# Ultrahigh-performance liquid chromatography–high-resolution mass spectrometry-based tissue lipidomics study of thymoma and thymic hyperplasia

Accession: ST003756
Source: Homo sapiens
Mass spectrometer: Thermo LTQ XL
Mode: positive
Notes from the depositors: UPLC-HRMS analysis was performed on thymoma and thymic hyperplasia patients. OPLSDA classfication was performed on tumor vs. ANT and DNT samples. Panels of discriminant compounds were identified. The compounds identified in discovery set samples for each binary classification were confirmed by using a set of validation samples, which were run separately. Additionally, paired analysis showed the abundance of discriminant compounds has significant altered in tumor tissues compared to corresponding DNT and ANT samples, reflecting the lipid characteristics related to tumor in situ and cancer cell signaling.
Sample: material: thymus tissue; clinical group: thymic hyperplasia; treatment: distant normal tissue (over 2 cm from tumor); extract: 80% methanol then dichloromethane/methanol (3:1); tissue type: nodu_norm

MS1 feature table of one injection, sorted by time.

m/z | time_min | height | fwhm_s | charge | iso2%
872.709 | 15.39 | 2.3e4 | 8 | 1 | 19
738.660 | 15.39 | 1.7e4 | 13 | - | -
762.660 | 15.41 | 2.2e4 | 16 | - | -
114.091 | 15.41 | 9.0e3 | 31 | - | -
896.738 | 15.41 | 8.1e3 | 26 | - | -
843.731 | 15.42 | 5.6e4 | 12 | 1 | 14
648.664 | 15.42 | 1.0e4 | 16 | - | -
384.336 | 15.44 | 2.2e4 | 18 | - | -
789.680 | 15.44 | 1.3e4 | 12 | - | -
676.660 | 15.44 | 1.0e4 | 9 | 1 | -
384.362 | 15.46 | 1.5e4 | 15 | - | -
763.663 | 15.46 | 1.1e4 | 17 | - | -
921.751 | 15.46 | 8.5e3 | 15 | - | -
918.722 | 15.46 | 8.3e3 | 18 | - | -
864.765 | 15.47 | 2.2e4 | 23 | 1 | -
230.175 | 15.47 | 1.2e4 | 64 | - | -
170.066 | 15.49 | 4.6e4 | 120 | - | -
200.102 | 15.49 | 8.3e3 | 21 | - | -
830.663 | 15.51 | 2.3e4 | 9 | 1 | -
111.091 | 15.51 | 2.2e4 | 69 | - | -
522.560 | 15.51 | 1.1e4 | 10 | 1 | -
122.096 | 15.52 | 1.5e4 | 47 | - | -
221.060 | 15.52 | 1.1e4 | 57 | - | -
895.737 | 15.54 | 1.5e4 | 18 | - | -
842.721 | 15.54 | 1.1e4 | 11 | - | -
533.525 | 15.54 | 9.3e3 | 8 | - | -
920.816 | 15.54 | 8.8e3 | 9 | - | -
664.659 | 15.54 | 7.9e3 | 11 | 1 | -
750.659 | 15.55 | 7.7e3 | 14 | - | -
130.159 | 15.57 | 2.3e4 | 64 | - | -
429.418 | 15.57 | 1.5e4 | 32 | 1 | -
944.827 | 15.59 | 3.4e4 | 28 | 1 | -
102.130 | 15.59 | 8.0e3 | 9 | - | -
943.815 | 15.60 | 2.9e4 | 22 | - | -
893.720 | 15.60 | 1.2e4 | 18 | 1 | -
578.622 | 15.60 | 8.3e3 | 8 | - | -
889.769 | 15.62 | 5.1e4 | 21 | - | -
250.956 | 15.62 | 3.7e4 | 77 | - | -
966.811 | 15.62 | 1.1e4 | 24 | - | -
265.196 | 15.62 | 9.4e3 | 48 | - | -
965.801 | 15.62 | 7.9e3 | 20 | - | -
942.812 | 15.67 | 4.8e4 | 17 | - | -
920.768 | 15.67 | 2.1e4 | 10 | 1 | -
866.722 | 15.67 | 1.8e4 | 19 | - | -
840.707 | 15.67 | 1.3e4 | 17 | - | -
919.736 | 15.67 | 1.1e4 | 17 | 1 | -
384.371 | 15.67 | 7.6e3 | 19 | - | -
800.748 | 15.69 | 8.1e3 | 18 | 1 | -
892.739 | 15.70 | 4.0e4 | 12 | 1 | -
920.310 | 15.70 | 1.8e4 | 12 | 1 | 68
189.097 | 15.72 | 2.2e4 | 76 | - | -
457.399 | 15.72 | 7.4e3 | 64 | - | -
436.342 | 15.73 | 3.1e4 | 69 | - | -
946.843 | 15.73 | 1.8e4 | 19 | - | -
867.726 | 15.73 | 1.2e4 | 19 | - | -
866.780 | 15.73 | 1.2e4 | 20 | - | -
713.648 | 15.73 | 1.1e4 | 9 | 1 | -
898.754 | 15.73 | 7.8e3 | 19 | - | -
738.660 | 15.75 | 3.5e4 | 12 | 1 | -
115.123 | 15.75 | 2.8e4 | 72 | - | -
104.070 | 15.75 | 9.2e3 | 80 | - | -
892.797 | 15.77 | 6.1e4 | 18 | 1 | 21
792.707 | 15.77 | 4.0e4 | 10 | 1 | 15
920.827 | 15.77 | 3.2e4 | 17 | 1 | 21
324.217 | 15.77 | 8.5e3 | 44 | - | -
712.645 | 15.78 | 2.3e4 | 17 | - | -
819.726 | 15.78 | 1.9e4 | 13 | 1 | -
947.846 | 15.78 | 1.0e4 | 18 | - | -
897.750 | 15.78 | 9.0e3 | 17 | - | -
918.812 | 15.80 | 7.3e4 | 35 | 1 | -
767.695 | 15.80 | 1.7e4 | 14 | - | -
429.396 | 15.80 | 1.0e4 | 8 | - | -
772.627 | 15.82 | 2.8e4 | 10 | 1 | -
338.330 | 15.82 | 1.2e4 | 12 | - | -
116.143 | 15.83 | 6.4e4 | 79 | - | -
125.107 | 15.83 | 1.6e4 | 71 | - | -
844.739 | 15.85 | 8.0e4 | 9 | 1 | 11
429.397 | 15.85 | 1.5e4 | 13 | - | -
821.662 | 15.85 | 1.1e4 | 9 | 1 | -
837.637 | 15.85 | 7.9e3 | 12 | 1 | -
198.238 | 15.87 | 1.2e4 | 18 | - | -
863.651 | 15.90 | 1.1e4 | 14 | 1 | -
104.107 | 15.91 | 2.4e4 | 56 | - | -
847.678 | 15.93 | 1.1e4 | 12 | 1 | 24
429.385 | 15.95 | 1.1e4 | 22 | - | -
967.817 | 15.95 | 8.7e3 | 11 | 1 | -
880.718 | 15.96 | 5.8e4 | 13 | 1 | 19
918.754 | 15.96 | 2.5e4 | 16 | 1 | -
485.467 | 15.96 | 1.7e4 | 51 | - | -
889.668 | 15.96 | 1.5e4 | 14 | 1 | 21
198.237 | 15.96 | 1.4e4 | 12 | - | -
909.752 | 15.96 | 1.4e4 | 11 | - | -
896.791 | 15.96 | 1.0e4 | 8 | - | -
899.709 | 15.98 | 4.1e4 | 10 | 1 | 20
915.683 | 15.98 | 4.1e4 | 10 | 1 | 14
873.693 | 15.98 | 1.9e4 | 13 | 1 | -
994.329 | 15.98 | 1.8e4 | 11 | 1 | 78
102.534 | 15.98 | 1.3e4 | 7 | - | -
776.748 | 15.98 | 9.3e3 | 8 | 1 | -
944.770 | 16.00 | 3.6e4 | 10 | 1 | 15
972.800 | 16.00 | 1.3e4 | 9 | 1 | -
802.764 | 16.01 | 3.1e4 | 11 | 1 | 13
908.749 | 16.01 | 1.6e4 | 14 | - | -
273.254 | 16.01 | 1.1e4 | 72 | - | -
778.691 | 16.03 | 1.7e4 | 25 | - | -
847.821 | 16.03 | 1.4e4 | 8 | 1 | -
1064.840 | 16.04 | 7.9e3 | 9 | - | -
457.436 | 16.06 | 3.2e4 | 70 | - | -
200.102 | 16.06 | 9.4e3 | 19 | - | -
407.332 | 16.08 | 3.3e4 | 72 | 1 | -
830.725 | 16.08 | 1.2e4 | 10 | 1 | -
116.107 | 16.08 | 8.6e3 | 35 | - | -
922.840 | 16.08 | 8.5e3 | 28 | - | -
882.754 | 16.09 | 1.9e4 | 11 | - | -
752.676 | 16.11 | 1.6e4 | 19 | - | -
797.663 | 16.11 | 1.1e4 | 9 | 1 | -
925.722 | 16.11 | 8.3e3 | 9 | 1 | -
941.698 | 16.11 | 7.7e3 | 18 | - | -
856.739 | 16.13 | 1.8e4 | 12 | 1 | -
840.657 | 16.13 | 9.8e3 | 10 | - | -
813.636 | 16.13 | 9.5e3 | 9 | 1 | -
846.733 | 16.13 | 9.0e3 | 4 | - | -
948.857 | 16.13 | 8.2e3 | 9 | 1 | -
823.679 | 16.14 | 2.2e4 | 8 | 1 | -
384.334 | 16.14 | 1.9e4 | 11 | 1 | -
883.758 | 16.14 | 1.1e4 | 11 | - | -
102.310 | 16.14 | 1.0e4 | 5 | - | -
682.613 | 16.14 | 7.9e3 | 8 | 1 | -
895.814 | 16.14 | 7.5e3 | 22 | - | -
849.695 | 16.16 | 4.2e4 | 9 | 1 | 14
740.676 | 16.16 | 4.0e4 | 16 | 1 | 12
198.238 | 16.17 | 1.9e4 | 8 | - | -
839.651 | 16.17 | 1.8e4 | 8 | - | -
804.707 | 16.17 | 1.4e4 | 21 | - | -
844.777 | 16.17 | 1.4e4 | 12 | 1 | -
844.700 | 16.17 | 1.3e4 | 10 | 1 | -
385.342 | 16.17 | 8.0e3 | 8 | - | -
870.707 | 16.19 | 1.6e4 | 6 | 1 | -
779.695 | 16.19 | 1.0e4 | 23 | - | -
200.102 | 16.20 | 1.6e4 | 12 | - | -
338.327 | 16.20 | 1.0e4 | 15 | - | -
432.237 | 16.20 | 7.8e3 | 26 | - | -
940.796 | 16.22 | 1.1e4 | 11 | - | -
866.781 | 16.22 | 9.2e3 | 16 | - | -
163.116 | 16.23 | 8.3e4 | 13 | - | -
891.684 | 16.23 | 5.9e4 | 14 | - | -
865.669 | 16.23 | 2.9e4 | 10 | 1 | -
844.712 | 16.23 | 1.5e4 | 9 | 1 | -
898.734 | 16.23 | 8.3e3 | 6 | - | -
918.702 | 16.25 | 4.8e4 | 11 | - | -
338.335 | 16.25 | 2.3e4 | 7 | - | -
1068.350 | 16.25 | 2.0e4 | 7 | 1 | 77
163.227 | 16.25 | 1.4e4 | 9 | - | -
1116.873 | 16.25 | 1.2e4 | 6 | - | -
821.728 | 16.25 | 1.2e4 | 10 | - | -
217.692 | 16.25 | 1.0e4 | 11 | - | -
800.404 | 16.25 | 1.0e4 | 8 | - | -
908.768 | 16.25 | 7.5e3 | 16 | - | -
1150.885 | 16.26 | 1.5e4 | 11 | 1 | -
938.816 | 16.26 | 1.4e4 | 11 | 1 | -
224.196 | 16.26 | 1.2e4 | 11 | - | -
853.726 | 16.26 | 7.4e3 | 9 | - | -
901.725 | 16.28 | 8.2e4 | 12 | 1 | 18
875.710 | 16.28 | 7.0e4 | 14 | 1 | -
102.757 | 16.28 | 6.0e4 | 12 | - | -
896.816 | 16.28 | 3.8e4 | 5 | 1 | -
896.726 | 16.28 | 3.7e4 | 6 | 1 | 30
870.712 | 16.28 | 3.0e4 | 5 | 1 | -
102.869 | 16.28 | 2.9e4 | 8 | - | -
896.832 | 16.28 | 2.4e4 | 9 | 1 | 28
198.240 | 16.28 | 2.3e4 | 6 | - | -
754.692 | 16.28 | 2.2e4 | 17 | 1 | -
870.814 | 16.28 | 1.8e4 | 6 | 1 | 50
896.861 | 16.28 | 1.8e4 | 11 | 1 | -
896.692 | 16.28 | 1.6e4 | 6 | 1 | -
870.678 | 16.28 | 1.4e4 | 8 | 1 | -
870.845 | 16.28 | 1.3e4 | 10 | - | -
830.709 | 16.28 | 1.3e4 | 22 | - | -
938.790 | 16.28 | 9.8e3 | 13 | 1 | -
769.694 | 16.28 | 7.5e3 | 15 | - | -
917.699 | 16.29 | 7.9e4 | 11 | - | -
892.687 | 16.29 | 2.9e4 | 14 | - | -
974.817 | 16.29 | 1.7e4 | 9 | 1 | -
1071.349 | 16.29 | 1.1e4 | 8 | - | -
338.320 | 16.29 | 1.1e4 | 8 | - | -
942.704 | 16.29 | 7.7e3 | 20 | - | -
205.086 | 16.29 | 7.6e3 | 21 | - | -
894.802 | 16.29 | 7.4e3 | 6 | - | -
896.900 | 16.31 | 8.4e3 | 9 | - | -
780.708 | 16.33 | 6.8e4 | 14 | 1 | -
200.108 | 16.33 | 1.5e4 | 5 | - | -
804.781 | 16.34 | 4.0e4 | 7 | 1 | 16
1134.889 | 16.34 | 2.0e4 | 9 | 1 | 41
1168.887 | 16.34 | 1.1e4 | 7 | 1 | -
849.838 | 16.34 | 9.5e3 | 6 | - | -
1092.872 | 16.34 | 8.9e3 | 8 | 1 | -
952.795 | 16.36 | 1.4e4 | 15 | 1 | -
700.627 | 16.36 | 8.8e3 | 16 | 1 | -
1195.907 | 16.36 | 8.7e3 | 9 | - | -
886.783 | 16.37 | 4.0e4 | 8 | 1 | -
